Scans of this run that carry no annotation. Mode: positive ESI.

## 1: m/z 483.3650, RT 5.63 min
n	Peak m/z	Intensity
1	166.127	19.5
2	265.228	49.9
3	266.206	53.0
4	266.217	100.0
5	282.254	19.2
6	283.230	20.3
7	283.242	95.2
8	284.222	39.6
9	284.236	31.7
10	300.262	41.6
11	300.279	15.5
12	330.091	14.9
13	448.358	37.9
14	466.369	17.9

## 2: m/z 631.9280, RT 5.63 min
n	Peak m/z	Intensity
1	114.095	91.1
2	160.074	65.1
3	342.148	100.0
4	404.238	60.8
5	552.161	89.7
6	552.331	59.3
7	599.916	63.6
8	607.128	57.8
9	615.377	81.0
10	620.132	59.3
11	622.439	67.9
12	622.945	70.8
13	622.962	60.8
14	622.987	82.4

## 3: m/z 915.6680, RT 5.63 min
n	Peak m/z	Intensity
1	365.092	1.9
2	419.152	1.2
3	452.181	0.8
4	555.168	1.5
5	656.215	0.9
6	672.219	1.0
7	763.094	0.8
8	797.591	0.9
9	815.572	1.0
10	832.779	1.0
11	849.820	1.0
12	897.636	1.2
13	899.365	0.9
14	915.663	100.0

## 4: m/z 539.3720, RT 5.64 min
n	Peak m/z	Intensity
1	114.094	100.0
2	196.181	14.3
3	210.149	20.5
4	227.174	32.0
5	228.160	30.3
6	295.237	17.1
7	321.907	18.1
8	322.250	29.1
9	324.757	29.1
10	367.958	15.5
11	381.303	16.7
12	436.343	17.1
13	502.911	23.4
14	510.874	17.5

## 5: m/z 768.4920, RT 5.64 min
n	Peak m/z	Intensity
1	89.058	13.9
2	89.064	23.9
3	113.098	15.0
4	133.085	86.6
5	143.109	10.6
6	177.116	53.2
7	187.136	12.1
8	221.138	16.7
9	231.163	26.0
10	275.187	13.5
11	751.468	100.0
12	752.465	18.1
13	752.492	22.5
14	768.483	17.4

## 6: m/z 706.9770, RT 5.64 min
n	Peak m/z	Intensity
1	228.161	78.3
2	464.819	47.1
3	521.385	33.4
4	521.868	69.0
5	528.354	43.0
6	578.425	37.1
7	586.429	44.7
8	634.462	43.4
9	634.950	80.3
10	635.466	83.0
11	697.990	66.2
12	698.464	39.3
13	698.487	100.0
14	698.975	45.7

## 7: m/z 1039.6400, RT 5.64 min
n	Peak m/z	Intensity
1	310.186	23.7
2	382.081	21.9
3	385.200	32.1
4	385.213	38.5
5	386.219	100.0
6	484.018	21.3
7	634.407	23.7
8	731.435	27.3
9	809.948	23.7
10	831.806	37.9
11	848.044	26.7
12	1003.601	21.3
13	1005.477	37.9
14	1013.871	23.1

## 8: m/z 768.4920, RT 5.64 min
n	Peak m/z	Intensity
1	133.081	26.7
2	133.088	53.9
3	143.112	20.6
4	175.096	15.5
5	177.114	58.5
6	177.122	22.8
7	231.159	27.8
8	275.185	17.3
9	514.320	13.0
10	601.388	13.1
11	696.417	12.6
12	751.465	100.0
13	751.493	40.6
14	752.477	61.2

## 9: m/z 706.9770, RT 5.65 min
n	Peak m/z	Intensity
1	341.247	32.8
2	464.828	28.5
3	577.913	40.9
4	577.932	30.0
5	586.934	36.7
6	634.947	64.6
7	641.430	25.5
8	641.456	59.7
9	641.954	34.6
10	642.948	42.8
11	697.961	50.4
12	697.989	29.8
13	698.494	100.0
14	698.986	95.4

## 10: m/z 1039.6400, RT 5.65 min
n	Peak m/z	Intensity
1	508.232	86.1
2	548.264	39.5
3	572.899	62.8
4	634.439	100.0
5	689.913	91.9
6	704.747	60.5
7	714.276	37.2
8	788.977	43.0
9	805.714	41.9
10	853.470	48.8
11	967.241	50.0
12	977.232	62.8
13	994.287	43.0
14	1029.099	60.5

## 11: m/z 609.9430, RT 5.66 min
n	Peak m/z	Intensity
1	114.092	31.3
2	114.099	33.7
3	227.177	41.0
4	324.766	72.9
5	340.262	50.3
6	437.833	38.4
7	444.831	39.9
8	453.348	48.8
9	481.382	48.3
10	510.397	39.9
11	537.919	76.5
12	538.417	37.0
13	601.447	100.0
14	601.941	55.2

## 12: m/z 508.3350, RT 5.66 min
n	Peak m/z	Intensity
1	114.095	100.0
2	210.156	35.6
3	245.188	46.3
4	315.077	55.0
5	315.088	71.9
6	323.250	65.6
7	346.101	75.9
8	346.117	91.9
9	351.745	62.2
10	379.784	35.9
11	408.788	33.8
12	435.821	49.3
13	436.322	40.4
14	500.349	37.2

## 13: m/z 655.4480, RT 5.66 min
n	Peak m/z	Intensity
1	160.074	19.6
2	161.077	15.1
3	205.081	13.8
4	228.172	26.0
5	266.225	15.8
6	323.253	16.9
7	340.277	17.6
8	341.245	57.0
9	510.389	17.1
10	524.362	14.5
11	637.455	100.0
12	638.443	14.7
13	638.463	24.1
14	638.964	15.6

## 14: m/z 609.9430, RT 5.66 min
n	Peak m/z	Intensity
1	114.093	51.8
2	221.199	47.7
3	227.179	39.2
4	244.200	32.5
5	346.248	22.9
6	453.842	25.6
7	481.364	34.8
8	509.884	29.5
9	537.927	31.8
10	538.417	52.9
11	538.914	42.5
12	601.444	26.2
13	601.939	32.3
14	609.948	100.0

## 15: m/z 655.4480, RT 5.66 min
n	Peak m/z	Intensity
1	114.090	17.7
2	114.096	21.2
3	160.087	21.9
4	170.081	16.7
5	207.073	13.5
6	228.164	39.8
7	277.233	15.0
8	341.245	49.6
9	342.258	15.8
10	510.400	75.5
11	524.378	13.4
12	637.460	100.0
13	638.454	50.4
14	639.434	13.5

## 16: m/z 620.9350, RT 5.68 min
n	Peak m/z	Intensity
1	140.077	20.0
2	259.125	13.1
3	345.733	16.9
4	379.280	16.2
5	469.738	13.5
6	492.357	15.4
7	492.875	23.5
8	520.870	18.1
9	534.390	21.4
10	548.908	100.0
11	549.410	61.2
12	557.422	16.6
13	585.179	15.0
14	612.421	15.1

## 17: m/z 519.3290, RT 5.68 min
n	Peak m/z	Intensity
1	86.072	28.5
2	98.067	26.1
3	112.117	59.4
4	114.092	100.0
5	209.165	27.3
6	210.139	32.7
7	309.129	35.2
8	331.749	36.4
9	437.208	30.9
10	455.830	34.0
11	474.284	30.3
12	501.237	37.6
13	502.351	41.8
14	503.236	30.3

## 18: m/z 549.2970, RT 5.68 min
n	Peak m/z	Intensity
1	89.064	75.1
2	114.099	47.9
3	133.086	100.0
4	133.095	36.9
5	144.079	42.5
6	188.106	55.3
7	221.144	35.0
8	224.138	34.4
9	250.111	53.0
10	251.096	47.2
11	331.215	36.7
12	435.332	47.8
13	491.275	46.0
14	532.309	36.7

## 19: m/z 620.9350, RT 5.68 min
n	Peak m/z	Intensity
1	379.289	89.7
2	435.827	61.1
3	464.340	50.0
4	520.393	49.2
5	548.907	85.0
6	549.399	63.5
7	549.911	52.4
8	557.425	74.6
9	557.920	55.6
10	602.449	68.2
11	607.075	52.4
12	612.430	71.4
13	612.462	66.7
14	612.945	100.0

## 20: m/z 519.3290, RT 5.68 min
n	Peak m/z	Intensity
1	114.093	78.6
2	131.126	56.1
3	133.086	51.0
4	241.145	100.0
5	273.158	79.6
6	282.060	50.0
7	296.199	66.3
8	300.161	76.6
9	336.208	68.4
10	351.264	67.4
11	379.131	67.4
12	397.306	53.1
13	407.803	59.2
14	432.274	48.0

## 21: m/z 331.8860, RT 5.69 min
n	Peak m/z	Intensity
1	100.112	22.7
2	114.087	23.0
3	114.097	100.0
4	125.050	16.5
5	135.084	22.7
6	155.069	17.4
7	182.156	28.9
8	189.113	18.2
9	196.173	30.6
10	210.162	18.3
11	213.208	15.7
12	251.124	40.7
13	255.253	20.7
14	314.194	17.4

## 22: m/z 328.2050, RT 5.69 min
n	Peak m/z	Intensity
1	91.054	9.9
2	93.068	8.0
3	96.077	10.8
4	101.120	9.3
5	114.088	86.2
6	114.095	100.0
7	115.098	13.2
8	118.075	13.6
9	151.078	8.4
10	167.069	9.3
11	182.153	10.6
12	213.197	15.1
13	216.178	16.0
14	247.099	11.2

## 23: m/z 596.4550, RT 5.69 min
n	Peak m/z	Intensity
1	395.343	33.3
2	396.318	81.3
3	396.334	95.4
4	397.306	100.0
5	397.327	33.6
6	398.319	33.9
7	413.353	86.9
8	435.154	36.0
9	533.064	26.3
10	564.414	30.1
11	578.450	23.9
12	578.474	44.7
13	579.450	74.0
14	579.468	47.7

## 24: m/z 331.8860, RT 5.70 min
n	Peak m/z	Intensity
1	96.086	19.9
2	114.090	100.0
3	114.098	55.6
4	145.077	12.7
5	146.105	11.6
6	172.119	17.3
7	182.149	9.9
8	187.131	9.9
9	188.039	11.4
10	213.199	10.6
11	228.160	11.2
12	251.111	13.5
13	251.121	22.4
14	288.153	10.3

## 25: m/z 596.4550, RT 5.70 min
n	Peak m/z	Intensity
1	166.124	13.6
2	379.316	18.5
3	396.321	57.6
4	396.337	47.3
5	397.306	100.0
6	397.325	45.4
7	405.144	20.7
8	413.348	20.9
9	435.154	32.4
10	562.460	14.8
11	578.473	17.3
12	579.446	49.5
13	579.465	34.6
14	580.449	29.7

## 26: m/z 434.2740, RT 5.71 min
n	Peak m/z	Intensity
1	100.082	46.0
2	114.093	100.0
3	135.080	25.8
4	141.117	21.1
5	149.033	22.8
6	160.074	54.3
7	210.156	24.1
8	257.106	21.1
9	267.160	21.1
10	329.226	25.2
11	339.171	22.1
12	353.208	22.8
13	375.105	25.2
14	434.277	25.5

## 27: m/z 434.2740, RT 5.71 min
n	Peak m/z	Intensity
1	100.074	64.1
2	112.076	34.5
3	114.089	100.0
4	114.098	34.8
5	149.029	31.8
6	151.077	32.3
7	160.071	49.1
8	210.149	32.3
9	229.047	36.1
10	265.154	31.8
11	266.220	41.5
12	288.115	35.0
13	375.134	32.3
14	393.193	37.1

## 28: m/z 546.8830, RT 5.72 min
n	Peak m/z	Intensity
1	99.050	34.8
2	114.094	63.0
3	160.083	37.0
4	197.130	34.8
5	227.181	59.3
6	228.156	35.6
7	298.180	100.0
8	300.268	37.0
9	360.800	51.1
10	381.302	77.8
11	403.680	33.3
12	431.832	50.4
13	474.880	35.6
14	538.889	32.6

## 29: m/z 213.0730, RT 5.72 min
n	Peak m/z	Intensity
1	93.058	16.5
2	107.055	10.1
3	107.062	41.6
4	108.068	100.0
5	109.056	17.7
6	136.059	53.1
7	136.065	97.8
8	137.065	8.8
9	156.082	8.2
10	165.074	7.4
11	169.095	12.4
12	170.091	12.9
13	170.100	15.1
14	171.098	16.7

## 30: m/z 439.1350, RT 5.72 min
n	Peak m/z	Intensity
1	99.007	8.2
2	112.111	14.3
3	114.093	29.0
4	149.024	100.0
5	150.028	7.3
6	189.055	35.2
7	207.066	85.7
8	208.064	8.8
9	210.151	7.9
10	247.101	12.0
11	265.110	13.5
12	268.786	8.6
13	276.726	8.5
14	277.081	7.6

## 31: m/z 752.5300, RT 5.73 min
n	Peak m/z	Intensity
1	337.220	4.1
2	395.246	4.5
3	405.098	4.1
4	632.004	5.9
5	679.986	4.8
6	680.508	4.8
7	687.489	7.5
8	693.500	4.0
9	743.520	9.0
10	743.545	6.9
11	744.029	10.0
12	744.518	3.9
13	744.537	9.6
14	752.538	100.0

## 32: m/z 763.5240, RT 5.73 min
n	Peak m/z	Intensity
1	324.152	1.9
2	473.353	3.5
3	494.235	2.0
4	577.914	4.0
5	584.446	1.6
6	620.050	2.5
7	634.452	4.6
8	658.267	2.2
9	691.507	1.9
10	697.987	3.5
11	727.346	1.6
12	754.524	4.9
13	755.009	2.3
14	763.533	100.0

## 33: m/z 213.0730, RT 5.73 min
n	Peak m/z	Intensity
1	92.052	42.2
2	107.057	45.8
3	107.065	34.0
4	108.067	100.0
5	108.075	56.0
6	109.068	23.4
7	136.063	97.9
8	136.071	45.4
9	168.060	17.4
10	170.089	31.7
11	170.101	25.7
12	171.099	26.1
13	171.108	24.2
14	185.106	21.0

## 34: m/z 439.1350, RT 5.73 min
n	Peak m/z	Intensity
1	114.090	20.7
2	123.080	7.5
3	149.024	100.0
4	150.026	9.0
5	157.055	8.6
6	189.059	41.0
7	190.064	6.3
8	207.066	86.3
9	208.080	8.1
10	209.165	7.1
11	268.221	10.0
12	276.732	10.0
13	277.076	6.6
14	421.256	6.4

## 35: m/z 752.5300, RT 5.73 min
n	Peak m/z	Intensity
1	199.099	3.4
2	218.079	5.5
3	524.383	5.4
4	566.920	3.8
5	573.918	6.2
6	597.285	3.6
7	614.459	3.4
8	734.540	5.6
9	743.537	26.7
10	744.030	10.8
11	744.071	8.2
12	744.532	6.8
13	745.036	3.2
14	752.537	100.0

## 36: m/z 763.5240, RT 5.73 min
n	Peak m/z	Intensity
1	300.108	2.7
2	454.341	3.6
3	553.615	3.6
4	566.275	3.2
5	568.055	7.0
6	641.446	4.9
7	690.994	3.8
8	697.966	2.5
9	698.987	3.0
10	746.366	3.6
11	754.534	3.4
12	755.039	4.1
13	755.521	4.3
14	763.530	100.0

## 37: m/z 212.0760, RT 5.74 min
n	Peak m/z	Intensity
1	88.959	4.2
2	92.050	4.8
3	108.068	8.4
4	127.056	7.7
5	128.063	4.7
6	129.070	3.6
7	136.063	11.6
8	136.070	4.0
9	167.062	3.7
10	168.086	9.8
11	169.091	53.5
12	169.103	14.8
13	170.097	100.0
14	171.103	12.7

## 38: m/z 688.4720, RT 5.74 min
n	Peak m/z	Intensity
1	97.068	73.1
2	175.102	100.0
3	278.082	53.7
4	288.156	81.5
5	328.267	59.7
6	368.789	86.6
7	375.115	52.2
8	379.161	83.6
9	553.443	52.2
10	609.409	92.5
11	618.360	58.2
12	664.499	88.1
13	669.597	73.1
14	681.294	68.7

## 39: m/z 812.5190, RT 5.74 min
n	Peak m/z	Intensity
1	99.082	8.0
2	113.097	14.1
3	133.085	36.4
4	177.115	22.9
5	187.135	10.5
6	207.131	7.9
7	231.160	33.0
8	275.190	19.8
9	363.240	12.0
10	557.352	10.0
11	691.375	10.2
12	795.502	91.6
13	796.506	100.0
14	797.526	7.9

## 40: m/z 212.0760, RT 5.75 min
n	Peak m/z	Intensity
1	92.052	5.2
2	128.056	5.0
3	128.064	7.8
4	129.078	10.6
5	136.064	5.2
6	152.068	8.5
7	153.068	5.0
8	155.084	5.0
9	167.059	5.0
10	167.068	6.7
11	168.080	29.7
12	169.089	66.4
13	170.098	100.0
14	171.102	5.2

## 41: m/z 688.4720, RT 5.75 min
n	Peak m/z	Intensity
1	174.056	61.1
2	213.070	70.8
3	235.115	62.5
4	312.191	65.3
5	380.205	63.9
6	416.103	61.1
7	497.283	66.7
8	503.266	88.9
9	528.335	57.0
10	535.199	100.0
11	535.987	61.1
12	545.910	58.4
13	575.335	98.7
14	680.510	63.9

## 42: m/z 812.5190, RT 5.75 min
n	Peak m/z	Intensity
1	89.061	12.8
2	113.097	23.8
3	122.069	13.1
4	133.085	30.1
5	133.091	14.7
6	221.152	16.2
7	233.097	15.6
8	521.127	12.2
9	557.360	31.2
10	601.415	14.2
11	697.943	27.8
12	795.493	100.0
13	796.505	57.6
14	812.529	63.4

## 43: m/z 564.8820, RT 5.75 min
n	Peak m/z	Intensity
1	114.094	100.0
2	210.153	54.9
3	227.180	75.8
4	228.165	59.4
5	355.189	48.2
6	379.286	47.6
7	408.289	46.2
8	435.814	52.7
9	436.319	82.4
10	442.327	50.1
11	492.365	85.2
12	492.879	67.7
13	555.894	64.5
14	564.884	67.0

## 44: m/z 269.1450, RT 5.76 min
n	Peak m/z	Intensity
1	67.056	12.3
2	79.060	20.1
3	81.073	29.1
4	91.052	27.2
5	91.060	15.5
6	93.072	41.6
7	98.075	15.0
8	105.071	22.5
9	131.090	22.0
10	135.099	16.2
11	137.100	13.3
12	188.147	100.0
13	188.162	22.0
14	255.097	13.3

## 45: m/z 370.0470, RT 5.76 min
n	Peak m/z	Intensity
1	100.112	14.0
2	114.093	100.0
3	115.101	9.5
4	135.081	8.3
5	145.048	7.5
6	155.131	14.9
7	170.059	7.8
8	182.159	8.2
9	200.079	7.2
10	213.195	17.0
11	227.167	9.3
12	268.222	8.1
13	272.165	7.4
14	293.251	8.8

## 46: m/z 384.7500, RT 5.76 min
n	Peak m/z	Intensity
1	84.091	6.0
2	96.082	8.2
3	100.115	6.4
4	112.117	5.4
5	114.091	100.0
6	138.131	7.2
7	155.131	13.6
8	166.129	6.9
9	196.163	6.0
10	201.063	5.4
11	213.199	9.0
12	228.160	6.5
13	298.138	8.6
14	367.220	6.0

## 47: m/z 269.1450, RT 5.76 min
n	Peak m/z	Intensity
1	67.056	29.1
2	77.040	30.5
3	79.055	34.8
4	81.073	21.1
5	91.057	36.5
6	92.057	25.0
7	93.067	33.4
8	93.073	52.3
9	95.084	21.8
10	107.085	37.5
11	125.058	20.1
12	131.092	22.8
13	188.145	100.0
14	222.144	33.5

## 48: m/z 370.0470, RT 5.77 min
n	Peak m/z	Intensity
1	79.057	14.8
2	100.118	20.7
3	114.091	100.0
4	114.097	63.3
5	115.099	13.0
6	148.128	12.2
7	210.152	13.6
8	211.192	19.6
9	213.196	12.7
10	214.201	12.8
11	227.177	12.0
12	266.215	17.4
13	299.152	11.8
14	326.280	26.6

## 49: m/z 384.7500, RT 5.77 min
n	Peak m/z	Intensity
1	114.092	100.0
2	115.099	15.4
3	149.029	10.0
4	166.124	12.8
5	196.165	9.3
6	196.172	28.3
7	197.171	9.8
8	207.072	7.3
9	210.153	8.2
10	213.210	8.0
11	229.100	8.9
12	229.134	8.6
13	297.143	11.3
14	303.167	11.1

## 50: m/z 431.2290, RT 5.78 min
n	Peak m/z	Intensity
1	114.096	41.6
2	115.098	14.6
3	149.034	13.7
4	150.033	31.2
5	205.169	14.0
6	208.074	49.4
7	278.072	17.2
8	283.715	23.7
9	330.259	16.9
10	371.124	16.9
11	386.140	28.9
12	414.200	43.2
13	414.300	14.3
14	431.226	100.0

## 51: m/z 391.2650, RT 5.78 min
n	Peak m/z	Intensity
1	100.110	9.2
2	105.033	100.0
3	114.092	65.9
4	123.051	8.2
5	193.084	9.3
6	213.197	9.7
7	223.133	11.5
8	244.132	9.1
9	248.226	15.7
10	251.121	11.1
11	322.261	8.6
12	333.191	13.0
13	373.131	8.6
14	373.203	10.8

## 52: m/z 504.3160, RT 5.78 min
n	Peak m/z	Intensity
1	114.095	41.2
2	114.102	33.0
3	145.053	39.1
4	201.153	39.1
5	282.697	100.0
6	297.750	35.0
7	313.265	50.8
8	333.136	33.7
9	345.079	37.1
10	363.069	36.4
11	389.163	40.5
12	417.198	40.4
13	443.155	44.0
14	449.306	35.0

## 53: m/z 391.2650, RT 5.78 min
n	Peak m/z	Intensity
1	100.113	20.3
2	101.065	23.5
3	105.032	85.7
4	105.040	23.7
5	111.047	16.2
6	112.118	13.4
7	114.092	100.0
8	123.080	15.1
9	196.169	24.5
10	214.204	14.9
11	277.222	15.8
12	316.117	14.4
13	333.159	15.8
14	391.263	43.8

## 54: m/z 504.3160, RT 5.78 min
n	Peak m/z	Intensity
1	101.116	46.9
2	114.094	100.0
3	123.084	58.6
4	228.161	74.2
5	260.075	67.4
6	261.080	45.9
7	290.157	53.7
8	306.216	56.7
9	341.143	70.4
10	344.095	54.7
11	366.294	95.8
12	367.109	62.5
13	385.048	47.9
14	487.268	57.6

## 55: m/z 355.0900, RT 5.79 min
n	Peak m/z	Intensity
1	93.065	8.9
2	105.035	100.0
3	111.043	16.3
4	114.093	36.1
5	123.073	8.4
6	123.111	11.7
7	166.123	12.0
8	189.071	9.5
9	196.173	13.5
10	209.165	11.5
11	274.175	9.2
12	298.176	18.7
13	309.200	10.1
14	326.286	15.6

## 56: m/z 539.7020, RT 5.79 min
n	Peak m/z	Intensity
1	114.091	70.9
2	169.059	25.8
3	196.180	26.4
4	210.152	63.2
5	228.166	43.4
6	268.215	42.7
7	275.224	23.8
8	323.242	26.9
9	324.754	50.7
10	333.785	25.1
11	341.249	100.0
12	389.817	40.9
13	426.208	34.5
14	446.342	24.9

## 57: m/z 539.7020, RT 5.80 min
n	Peak m/z	Intensity
1	114.092	100.0
2	196.170	28.5
3	209.166	34.3
4	210.150	67.7
5	213.204	39.1
6	228.163	89.6
7	268.213	30.3
8	275.216	49.2
9	276.723	29.9
10	326.284	26.5
11	341.247	36.4
12	389.816	29.2
13	454.333	39.1
14	501.372	26.5

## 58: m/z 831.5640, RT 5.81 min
n	Peak m/z	Intensity
1	339.964	2.1
2	455.702	1.2
3	547.372	1.1
4	584.473	1.4
5	594.997	1.4
6	595.195	1.3
7	606.770	1.4
8	636.249	1.6
9	736.547	1.3
10	750.379	1.4
11	801.188	1.2
12	814.397	1.2
13	829.604	1.5
14	831.566	100.0

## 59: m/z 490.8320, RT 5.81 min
n	Peak m/z	Intensity
1	55.060	45.8
2	100.081	38.8
3	114.089	54.8
4	114.098	100.0
5	193.048	33.4
6	210.156	48.5
7	280.166	31.8
8	314.146	48.5
9	322.656	47.4
10	329.103	41.0
11	379.315	41.0
12	381.308	38.3
13	418.331	32.9
14	420.241	31.8

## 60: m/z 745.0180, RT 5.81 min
n	Peak m/z	Intensity
1	444.257	53.6
2	525.089	41.2
3	540.763	46.4
4	597.422	47.4
5	601.449	45.4
6	646.499	49.5
7	667.008	45.4
8	674.607	97.9
9	684.808	80.4
10	702.839	100.0
11	727.427	75.3
12	728.409	77.3
13	735.942	49.5
14	737.526	92.8

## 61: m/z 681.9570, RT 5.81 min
n	Peak m/z	Intensity
1	358.279	67.1
2	358.660	100.0
3	485.363	65.7
4	529.921	71.4
5	553.217	58.6
6	564.225	78.5
7	575.911	90.0
8	609.445	65.7
9	620.293	82.8
10	625.452	68.6
11	635.263	78.5
12	641.435	75.7
13	664.948	72.9
14	665.487	65.7

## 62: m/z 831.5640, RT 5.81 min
n	Peak m/z	Intensity
1	306.137	1.9
2	417.171	1.3
3	471.259	1.3
4	618.854	1.4
5	667.491	1.5
6	677.324	1.6
7	722.991	2.0
8	763.322	1.6
9	766.071	1.6
10	771.345	1.3
11	790.758	1.8
12	814.432	1.5
13	815.199	3.1
14	831.564	100.0

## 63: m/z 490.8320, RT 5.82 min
n	Peak m/z	Intensity
1	84.084	62.5
2	114.089	100.0
3	114.095	57.8
4	149.023	40.4
5	160.077	44.1
6	193.048	42.6
7	209.162	39.7
8	246.117	39.7
9	268.212	40.4
10	327.232	41.9
11	388.810	41.1
12	403.234	58.0
13	444.819	38.2
14	474.263	38.4

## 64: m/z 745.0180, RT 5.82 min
n	Peak m/z	Intensity
1	243.030	1.6
2	292.162	2.0
3	465.725	1.6
4	477.239	3.1
5	538.244	2.0
6	632.965	4.3
7	681.570	2.2
8	696.471	2.2
9	697.855	2.3
10	700.828	2.5
11	712.527	1.7
12	735.513	3.5
13	736.001	1.7
14	745.024	100.0

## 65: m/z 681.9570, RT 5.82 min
n	Peak m/z	Intensity
1	257.163	67.0
2	283.263	69.8
3	295.174	50.0
4	407.198	53.8
5	428.264	72.6
6	557.926	46.2
7	566.883	69.8
8	568.141	64.1
9	582.211	65.1
10	592.939	51.9
11	601.259	53.8
12	613.936	50.9
13	625.476	100.0
14	660.949	44.3

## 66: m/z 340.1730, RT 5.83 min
n	Peak m/z	Intensity
1	107.088	14.3
2	109.101	92.8
3	109.110	39.9
4	114.092	9.5
5	150.128	41.6
6	150.135	20.1
7	151.129	10.9
8	159.037	13.2
9	174.056	100.0
10	175.053	14.5
11	175.063	13.2
12	191.086	12.2
13	210.149	11.9
14	295.205	10.9

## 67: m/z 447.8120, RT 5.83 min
n	Peak m/z	Intensity
1	114.087	48.0
2	114.095	100.0
3	135.087	17.6
4	155.128	36.7
5	155.138	29.4
6	184.171	32.9
7	210.158	18.5
8	228.166	26.0
9	262.217	20.5
10	274.190	17.9
11	276.725	17.6
12	323.234	29.4
13	327.714	21.4
14	341.124	31.2

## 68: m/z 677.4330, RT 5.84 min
n	Peak m/z	Intensity
1	147.084	42.0
2	240.049	43.6
3	248.204	37.3
4	314.143	63.5
5	341.002	47.6
6	424.085	38.1
7	447.353	74.6
8	465.224	45.2
9	522.314	36.5
10	549.799	46.8
11	563.346	100.0
12	659.413	38.1
13	668.974	50.8
14	669.983	57.9

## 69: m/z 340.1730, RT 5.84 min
n	Peak m/z	Intensity
1	67.055	19.7
2	100.112	19.9
3	109.066	20.6
4	109.101	99.6
5	109.107	55.2
6	150.124	100.0
7	150.135	94.5
8	174.056	89.7
9	175.059	37.7
10	191.082	22.5
11	196.173	26.8
12	283.191	20.0
13	297.202	19.4
14	299.106	22.0

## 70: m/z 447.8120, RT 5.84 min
n	Peak m/z	Intensity
1	112.115	28.2
2	114.094	100.0
3	178.055	25.9
4	196.171	74.4
5	212.175	33.1
6	213.197	22.0
7	241.190	22.9
8	268.214	30.2
9	268.712	37.1
10	319.192	22.6
11	341.246	38.4
12	387.221	26.6
13	403.224	26.9
14	437.340	27.2

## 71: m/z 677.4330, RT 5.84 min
n	Peak m/z	Intensity
1	183.074	30.6
2	333.230	36.6
3	357.183	32.1
4	376.168	38.1
5	383.124	42.5
6	408.809	31.3
7	492.386	63.4
8	513.864	100.0
9	536.877	36.6
10	555.896	44.0
11	605.960	37.3
12	640.918	30.4
13	662.287	78.4
14	669.007	49.2

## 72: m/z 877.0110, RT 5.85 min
n	Peak m/z	Intensity
1	288.162	3.7
2	310.183	6.0
3	385.209	100.0
4	385.241	2.9
5	386.211	17.9
6	595.346	12.4
7	734.468	2.2
8	819.505	18.2
9	820.500	4.3
10	821.495	2.0

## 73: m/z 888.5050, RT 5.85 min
n	Peak m/z	Intensity
1	85.032	1.4
2	211.146	1.6
3	233.090	1.2
4	385.207	1.7
5	684.146	5.4
6	733.396	5.7
7	733.424	1.7
8	733.903	14.3
9	733.939	1.5
10	734.402	7.2
11	795.387	1.3
12	842.481	1.6
13	855.486	1.4
14	888.501	100.0

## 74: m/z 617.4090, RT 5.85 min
n	Peak m/z	Intensity
1	160.074	64.0
2	210.151	76.0
3	303.093	66.7
4	330.179	62.6
5	361.123	61.3
6	418.256	73.3
7	430.301	73.3
8	480.246	72.0
9	513.771	85.3
10	552.910	100.0
11	553.926	61.3
12	554.714	77.3
13	607.954	80.0
14	609.418	65.3

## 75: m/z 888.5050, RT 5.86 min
n	Peak m/z	Intensity
1	279.039	1.4
2	407.270	1.9
3	593.411	1.4
4	632.938	1.9
5	725.628	1.3
6	733.394	10.3
7	733.894	20.0
8	734.397	4.8
9	734.875	1.3
10	734.898	1.6
11	783.445	2.8
12	798.279	3.7
13	857.416	1.3
14	888.505	100.0

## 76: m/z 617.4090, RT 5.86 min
n	Peak m/z	Intensity
1	143.122	47.7
2	210.158	48.6
3	215.142	63.3
4	273.084	54.1
5	316.199	41.3
6	359.798	100.0
7	408.209	45.8
8	413.178	42.2
9	417.843	44.9
10	473.365	53.2
11	482.389	50.4
12	488.849	41.3
13	582.197	75.2
14	608.441	52.9

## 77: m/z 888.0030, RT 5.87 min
n	Peak m/z	Intensity
1	442.231	3.5
2	733.380	10.6
3	733.407	8.7
4	733.890	2.9
5	733.910	4.4
6	734.412	5.8
7	759.341	2.3
8	766.429	6.7
9	800.304	3.0
10	847.729	3.3
11	847.956	3.5
12	849.344	2.3
13	870.364	4.2
14	888.008	100.0

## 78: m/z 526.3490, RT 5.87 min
n	Peak m/z	Intensity
1	100.111	16.2
2	114.091	17.8
3	160.078	17.8
4	209.167	22.7
5	266.208	13.9
6	268.216	20.4
7	268.725	16.7
8	338.250	31.4
9	351.171	16.3
10	417.841	14.1
11	440.372	14.1
12	482.228	18.8
13	483.191	17.2
14	526.355	100.0

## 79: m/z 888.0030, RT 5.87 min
n	Peak m/z	Intensity
1	149.109	5.6
2	211.135	6.7
3	507.188	6.0
4	595.360	5.7
5	622.670	4.5
6	650.371	6.3
7	708.693	5.1
8	733.396	6.2
9	733.911	26.5
10	734.895	6.7
11	811.078	5.6
12	870.076	8.2
13	870.759	8.8
14	888.006	100.0

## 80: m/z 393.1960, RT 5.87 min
n	Peak m/z	Intensity
1	109.100	14.4
2	114.097	12.4
3	114.102	13.4
4	128.051	12.6
5	128.080	12.5
6	130.053	14.3
7	167.112	13.3
8	196.169	15.3
9	262.124	13.0
10	265.096	11.3
11	311.224	10.3
12	335.166	13.4
13	375.227	13.1
14	393.193	100.0

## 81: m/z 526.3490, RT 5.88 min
n	Peak m/z	Intensity
1	128.115	36.5
2	202.122	22.4
3	213.018	22.0
4	245.197	22.4
5	283.269	25.3
6	290.732	31.1
7	332.762	25.3
8	333.769	22.4
9	367.321	100.0
10	399.125	24.1
11	418.667	34.4
12	431.832	33.6
13	455.864	34.8
14	518.253	23.2

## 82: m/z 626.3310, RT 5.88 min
n	Peak m/z	Intensity
1	169.087	70.5
2	289.190	78.9
3	429.018	63.2
4	457.002	89.4
5	542.665	100.0
6	618.897	76.8

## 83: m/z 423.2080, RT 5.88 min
n	Peak m/z	Intensity
1	112.118	10.2
2	138.129	11.9
3	149.099	14.2
4	154.131	12.5
5	160.080	30.1
6	221.132	17.2
7	235.133	10.6
8	239.103	13.1
9	240.197	100.0
10	245.170	9.5
11	278.143	14.0
12	325.089	10.0
13	336.232	10.8
14	361.142	12.7

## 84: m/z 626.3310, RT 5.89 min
n	Peak m/z	Intensity
1	410.086	66.6
2	419.216	100.0
3	508.270	93.3

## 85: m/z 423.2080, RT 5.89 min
n	Peak m/z	Intensity
1	86.103	12.1
2	91.053	11.7
3	112.115	12.9
4	114.094	20.5
5	159.024	12.4
6	160.074	36.0
7	160.086	28.3
8	175.108	10.7
9	240.199	100.0
10	263.173	16.2
11	323.754	38.3
12	324.221	11.7
13	365.243	12.4
14	387.179	11.4

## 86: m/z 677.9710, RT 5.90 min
n	Peak m/z	Intensity
1	228.169	32.7
2	355.231	28.2
3	492.873	77.2
4	548.901	47.1
5	570.832	34.3
6	577.431	34.0
7	605.439	55.2
8	605.943	77.5
9	606.451	42.5
10	612.442	42.1
11	613.423	55.2
12	668.978	87.6
13	669.464	39.7
14	669.485	100.0

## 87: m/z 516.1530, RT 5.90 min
n	Peak m/z	Intensity
1	114.091	8.7
2	115.096	4.8
3	166.131	6.6
4	325.043	8.6
5	329.218	6.9
6	369.106	100.0
7	370.116	15.5
8	428.199	5.0
9	485.153	7.9
10	486.171	7.2
11	499.240	6.8
12	499.286	5.8
13	507.361	9.0
14	512.154	5.6

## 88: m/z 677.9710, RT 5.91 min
n	Peak m/z	Intensity
1	357.237	73.2
2	407.798	54.1
3	493.357	44.0
4	521.877	57.4
5	548.906	45.0
6	555.918	44.6
7	556.420	100.0
8	605.439	70.7
9	605.955	69.3
10	612.438	50.7
11	668.975	60.3
12	669.462	55.3
13	669.485	69.3
14	669.961	57.1

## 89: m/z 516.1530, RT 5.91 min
n	Peak m/z	Intensity
1	99.046	10.1
2	114.087	12.1
3	114.094	23.5
4	160.087	15.4
5	207.064	17.3
6	212.078	11.2
7	235.035	28.0
8	325.214	9.5
9	369.109	100.0
10	370.103	12.9
11	382.122	9.7
12	409.273	11.4
13	414.794	9.8
14	485.165	12.0

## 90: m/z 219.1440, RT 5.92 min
n	Peak m/z	Intensity
1	91.051	5.6
2	105.070	13.1
3	107.086	4.9
4	119.086	24.3
5	121.103	22.1
6	133.102	37.6
7	135.117	5.6
8	145.103	6.5
9	161.134	15.8
10	175.153	6.4
11	187.112	7.4
12	188.121	6.8
13	203.144	100.0
14	204.147	15.5

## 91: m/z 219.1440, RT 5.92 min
n	Peak m/z	Intensity
1	91.054	6.4
2	105.071	11.4
3	119.087	26.7
4	121.102	15.7
5	131.087	5.9
6	133.103	28.1
7	145.103	7.5
8	147.117	8.1
9	161.132	13.2
10	175.151	5.7
11	187.116	5.9
12	188.124	6.4
13	203.144	100.0
14	204.148	10.1

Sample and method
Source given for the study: cover crops
Preparation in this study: Root exudates analyzed by UPLC coupled to Xevo G2-XS Q-TOF mass spectrometer in fast DDA mode.
Run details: material: root exudate
Data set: CoverCrop RootExudates LCMS/MS DDA
